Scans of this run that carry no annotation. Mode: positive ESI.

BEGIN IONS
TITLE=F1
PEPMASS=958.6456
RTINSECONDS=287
184.0732 5
509.1841 6
565.2467 8
621.3093 100
807.5705 25
816.5693 5
825.5823 17
825.6411 9
958.6421 48
END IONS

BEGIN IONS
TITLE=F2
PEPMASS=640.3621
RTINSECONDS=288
223.0516 3
279.1144 3
453.1219 4
455.1275 2
509.1848 9
510.1880 7
511.1910 13
565.2463 2
566.2502 3
567.2538 12
621.3093 6
622.3119 4
623.3149 100
END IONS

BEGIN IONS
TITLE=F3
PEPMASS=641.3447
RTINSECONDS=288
223.0507 4
224.0544 3
272.2083 2
279.1136 3
280.1172 4
281.1196 2
336.1792 3
337.1812 3
454.1257 6
455.1275 8
456.1285 2
509.1838 2
510.1865 14
511.1892 34
512.1909 11
566.2484 4
567.2513 22
568.2548 11
622.3143 4
623.3152 100
624.3179 99
641.3434 16
END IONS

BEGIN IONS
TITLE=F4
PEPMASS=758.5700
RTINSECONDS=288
184.0732 40
511.1899 5
512.1925 5
567.2515 3
568.2543 5
623.3152 12
624.3188 35
641.3434 5
740.5580 100
758.5682 84
END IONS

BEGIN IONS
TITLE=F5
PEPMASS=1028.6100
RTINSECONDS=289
184.0730 28
565.2464 3
621.3085 53
638.3337 22
780.5504 28
798.5618 100
1028.6110 6
END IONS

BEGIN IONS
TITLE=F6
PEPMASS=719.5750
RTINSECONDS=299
184.0726 15
223.0497 3
271.2034 3
279.1135 4
335.1756 4
453.1207 9
465.3433 5
509.1835 30
565.2454 20
621.3084 100
638.3345 9
719.5660 28
END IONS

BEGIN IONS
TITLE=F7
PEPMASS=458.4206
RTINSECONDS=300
85.1037 2
116.1029 3
149.0228 100
156.1360 8
167.0311 14
174.1475 24
191.0673 4
261.1460 6
279.1550 3
325.3142 28
391.2815 31
391.3121 9
436.3405 34
458.4220 84
END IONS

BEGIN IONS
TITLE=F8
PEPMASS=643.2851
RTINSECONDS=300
59.0641 3
105.0704 3
149.0223 22
156.1369 3
167.0347 6
174.1483 10
191.0653 4
279.1570 3
325.3067 10
325.3318 2
391.2818 16
419.3097 2
436.3111 2
436.3408 12
456.9816 3
458.4190 62
478.3276 2
479.3308 2
479.3602 1
508.4059 5
590.4863 5
626.4088 6
643.2906 100
END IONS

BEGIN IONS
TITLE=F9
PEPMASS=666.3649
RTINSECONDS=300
149.0237 2
271.2050 1
325.3094 3
335.1769 2
391.2823 3
436.3416 3
453.1211 2
458.4190 13
509.1853 8
565.2445 5
621.3093 69
626.4141 2
643.2902 45
666.3663 100
END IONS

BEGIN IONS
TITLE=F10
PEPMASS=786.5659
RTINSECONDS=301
184.0729 24
369.3510 1
621.3073 5
643.2919 1
666.3668 6
756.5524 35
768.5868 44
786.5758 100
END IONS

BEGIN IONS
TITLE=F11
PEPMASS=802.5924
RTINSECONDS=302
184.0735 19
770.5707 6
784.5813 100
786.5682 2
788.5761 6
802.5920 55
END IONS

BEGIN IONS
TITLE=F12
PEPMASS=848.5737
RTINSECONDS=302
184.0732 24
665.5070 5
784.5823 100
789.5000 10
802.5916 37
830.5707 2
848.5750 58
END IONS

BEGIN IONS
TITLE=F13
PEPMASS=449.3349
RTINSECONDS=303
59.0620 100
149.0229 31
209.0800 5
333.1701 4
352.1770 3
352.3580 12
384.3306 4
419.3162 5
419.3427 7
431.3572 4
449.3352 16
END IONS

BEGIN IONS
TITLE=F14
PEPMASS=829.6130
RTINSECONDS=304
184.0726 13
185.0757 3
637.4789 16
761.4700 29
766.5724 9
784.5807 19
786.5894 3
802.5793 3
811.5995 38
820.5456 100
829.6083 44
END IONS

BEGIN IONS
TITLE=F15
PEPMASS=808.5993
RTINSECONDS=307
184.0728 35
383.3301 10
573.4385 3
625.4963 20
673.3623 4
673.5006 100
749.4910 39
772.5476 8
790.5726 42
END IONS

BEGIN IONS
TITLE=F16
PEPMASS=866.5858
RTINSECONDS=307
184.0730 8
625.5070 9
673.5001 9
683.5179 4
749.4948 17
772.5424 3
790.5713 16
807.5139 7
808.5766 100
866.5853 58
END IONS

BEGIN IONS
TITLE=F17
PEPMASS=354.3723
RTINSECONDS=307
55.0595 2
57.0739 9
144.1395 16
158.1584 14
284.2889 31
354.3679 100
END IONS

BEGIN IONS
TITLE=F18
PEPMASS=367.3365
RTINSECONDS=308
123.1218 18
131.0834 15
133.1016 4
145.0981 12
354.3742 100
354.7016 12
END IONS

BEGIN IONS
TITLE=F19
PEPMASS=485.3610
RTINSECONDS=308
59.0659 6
139.0720 15
145.0943 4
145.1079 9
149.1307 4
159.1130 5
175.1501 18
179.0633 7
179.1049 2
184.0745 15
354.3692 100
367.3351 54
367.3667 7
425.3389 7
445.3639 70
445.3894 8
478.3895 12
478.4050 8
END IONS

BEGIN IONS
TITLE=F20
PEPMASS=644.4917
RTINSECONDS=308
125.0713 3
133.1073 3
135.1154 8
137.1323 2
139.0736 5
147.1160 7
149.1320 3
157.1084 5
159.1139 3
163.1482 3
177.1661 3
179.0671 3
227.1254 8
251.0348 4
255.2068 4
289.2894 6
289.2990 5
354.3690 42
365.3171 7
367.3318 24
367.3527 8
368.1722 5
369.2356 7
369.3502 100
425.3513 14
445.3586 17
445.3820 4
478.3578 11
478.3930 14
483.3646 9
483.3874 7
485.3554 41
485.3809 7
591.4775 5
609.4639 14
644.4933 42
END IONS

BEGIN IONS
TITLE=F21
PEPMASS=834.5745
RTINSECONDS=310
184.0727 19
219.1742 2
236.2355 2
264.2677 2
474.4630 2
492.4744 15
510.4822 3
576.2701 2
632.3289 3
688.3909 6
744.4546 2
764.5545 6
782.5632 26
799.5693 5
816.5681 33
817.5723 82
834.5719 100
END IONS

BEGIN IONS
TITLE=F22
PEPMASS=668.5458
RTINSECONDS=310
135.1181 4
137.0947 5
147.0778 3
153.0600 3
159.1153 5
161.1307 4
173.1160 7
177.0885 8
184.0722 2
189.0154 3
227.1260 5
269.1673 3
277.2153 4
301.1412 4
339.2918 16
351.2493 11
363.1697 8
413.2643 100
416.2298 3
429.3700 5
437.3622 4
437.3923 5
461.4039 10
491.3615 4
517.4222 3
533.4090 13
533.4368 3
615.4955 24
633.5083 20
651.3763 28
END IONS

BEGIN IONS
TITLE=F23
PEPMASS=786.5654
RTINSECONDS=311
184.0732 100
675.5411 83
768.5847 36
END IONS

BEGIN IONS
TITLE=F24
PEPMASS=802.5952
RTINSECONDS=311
184.0728 29
780.5510 2
782.0696 4
784.5793 100
785.7574 6
786.0051 3
786.1745 4
786.2231 3
786.4091 11
786.6265 8
786.8386 4
787.0734 3
798.5596 9
800.0222 2
802.5890 52
END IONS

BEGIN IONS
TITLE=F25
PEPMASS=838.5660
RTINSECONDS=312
184.0728 30
643.5168 6
767.5092 9
784.5844 4
792.5829 3
796.5828 5
808.5820 100
810.5946 4
814.5952 6
820.5842 2
826.5872 87
END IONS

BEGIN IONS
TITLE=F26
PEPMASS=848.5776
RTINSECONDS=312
184.0722 16
642.5134 3
643.5126 6
655.4950 4
665.5049 4
766.5004 2
767.5048 9
779.4805 6
784.5847 4
785.5833 2
789.5062 6
792.5911 3
796.5856 3
806.0036 2
808.5803 100
820.5961 6
826.5881 91
838.5500 30
838.6184 5
848.5737 56
END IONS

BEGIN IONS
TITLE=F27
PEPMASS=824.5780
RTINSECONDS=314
184.0728 6
641.5093 13
765.5011 21
784.5814 3
800.5753 4
806.5659 11
818.5862 7
821.9329 1
824.5728 100
END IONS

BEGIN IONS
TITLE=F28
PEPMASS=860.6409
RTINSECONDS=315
184.0724 11
641.5076 27
765.5004 31
784.5807 39
802.5905 28
806.5620 12
824.5743 100
842.5883 2
860.6330 19
END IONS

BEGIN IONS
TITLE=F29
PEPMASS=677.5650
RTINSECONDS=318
124.9990 2
184.0726 100
185.0763 30
186.0772 13
659.5424 3
END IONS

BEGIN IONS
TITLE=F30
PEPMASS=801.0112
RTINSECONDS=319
124.9997 2
184.0736 100
185.0757 4
677.5491 12
760.5763 8
782.5687 5
783.5684 3
798.0120 2
END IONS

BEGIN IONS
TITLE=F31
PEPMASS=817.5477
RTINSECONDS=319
163.1115 1
179.1062 1
184.0737 13
217.1587 12
219.1748 64
260.1643 4
346.1765 13
564.3433 53
632.3325 19
688.3954 20
744.4560 8
782.5089 23
799.5962 3
800.5793 40
801.5825 29
817.5530 100
END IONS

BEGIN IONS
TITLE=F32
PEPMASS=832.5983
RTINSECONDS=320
184.0727 30
773.5041 4
800.5751 4
809.5856 100
814.6055 8
827.5948 57
827.6562 30
832.5967 80
END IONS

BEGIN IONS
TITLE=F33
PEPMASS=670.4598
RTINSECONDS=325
119.0856 32
167.0694 4
340.3573 12
385.2944 3
413.3354 2
431.3511 42
519.3694 5
653.4402 100
670.4665 46
END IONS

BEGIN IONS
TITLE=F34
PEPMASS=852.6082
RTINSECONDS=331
184.0726 17
669.5312 2
748.5251 2
766.5538 4
793.5226 3
834.5981 79
852.6068 100
END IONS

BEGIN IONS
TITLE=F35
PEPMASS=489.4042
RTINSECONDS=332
59.0618 36
151.0755 5
165.0884 8
165.1011 4
166.0618 4
166.0896 3
167.0692 27
177.0909 6
179.0677 3
181.0800 2
187.0325 4
187.0491 3
193.0909 4
205.1177 2
207.1066 6
304.2407 3
401.3336 3
401.3477 3
412.3645 3
427.3644 2
429.3705 98
430.3749 33
430.3984 5
431.3495 100
432.1569 2
432.3589 15
445.3637 4
447.3373 5
448.3474 4
453.3367 24
476.4222 12
489.4048 34
END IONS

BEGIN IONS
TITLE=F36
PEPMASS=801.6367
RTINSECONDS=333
184.0729 100
185.0753 9
219.1737 51
783.5695 7
784.5211 9
799.0148 7
END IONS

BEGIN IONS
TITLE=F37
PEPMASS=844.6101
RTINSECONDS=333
184.0726 25
185.0754 3
219.1734 8
801.5784 100
810.5987 3
826.5897 6
844.5976 22
END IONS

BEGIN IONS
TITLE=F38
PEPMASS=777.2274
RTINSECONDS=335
184.0724 24
369.3506 8
630.4753 2
704.5201 100
777.2339 7
END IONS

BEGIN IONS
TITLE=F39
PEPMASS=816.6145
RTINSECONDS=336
184.0723 43
219.1750 2
369.3502 5
371.1024 3
372.0997 2
704.5197 65
758.5680 2
759.5574 2
776.5701 6
777.2311 12
777.5774 62
798.5977 100
END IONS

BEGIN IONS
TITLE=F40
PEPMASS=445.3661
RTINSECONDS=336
55.0566 2
57.0737 6
69.0735 5
123.1193 5
133.0998 5
135.0777 5
139.0715 12
139.1043 23
149.0978 4
151.0775 14
167.0672 6
179.0727 25
184.0686 2
203.1068 7
203.1243 19
204.1295 11
231.1371 5
427.3522 9
427.3741 6
428.3795 20
445.3724 100
END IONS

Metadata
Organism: Homo sapiens
Study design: Human plasma lipidomics after dietary interventions: a saturated versus monounsaturated fat diet for 4 weeks, or overfeeding for 2 weeks. Runs are mostly individual plasma samples plus reference pooled samples.
Material: plasma
Dataset: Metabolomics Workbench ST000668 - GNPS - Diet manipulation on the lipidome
